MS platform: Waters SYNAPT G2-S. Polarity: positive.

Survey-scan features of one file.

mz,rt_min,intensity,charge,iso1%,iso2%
244.855,1.97,9.1e1,-,-,-
201.854,1.98,9.1e1,-,-,-
263.856,1.98,8.6e1,-,-,-
145.922,2.00,2.2e2,-,-,-
267.888,2.00,2.0e2,-,-,-
275.877,2.00,1.6e2,-,-,-
229.129,2.00,1.2e2,-,-,-
138.983,2.00,8.7e1,-,-,-
230.878,2.01,5.3e2,-,-,-
250.106,2.01,1.7e2,-,-,-
202.884,2.01,1.6e2,-,-,-
323.814,2.01,1.6e2,-,-,-
125.980,2.01,1.6e2,-,-,-
318.776,2.01,1.4e2,-,-,-
159.962,2.01,1.1e2,-,-,-
199.939,2.01,7.6e1,-,-,-
219.925,2.03,3.1e2,-,-,-
78.981,2.03,1.3e2,-,-,-
179.982,2.04,2.0e2,-,-,-
194.925,2.04,1.8e2,-,-,-
256.842,2.04,9.0e1,-,-,-
245.857,2.04,6.8e1,-,-,-
258.871,2.06,3.8e2,-,-,-
176.975,2.06,2.0e2,-,-,-
105.028,2.06,1.6e2,-,-,-
112.962,2.06,1.0e2,-,-,-
122.055,2.06,9.7e1,-,-,-
219.046,2.07,2.1e2,-,-,-
98.964,2.07,1.9e2,-,-,-
191.909,2.07,1.2e2,-,-,-
136.055,2.08,3.1e2,-,-,-
182.955,2.08,2.3e2,-,-,-
303.869,2.08,9.5e1,-,-,-
117.954,2.12,1.4e2,-,-,-
275.872,2.12,1.3e2,-,-,-
149.899,2.12,9.7e1,-,-,-
245.884,2.12,7.4e1,-,-,-
108.956,2.14,3.4e2,-,-,-
187.914,2.14,2.6e2,-,-,-
94.961,2.14,1.7e2,-,-,-
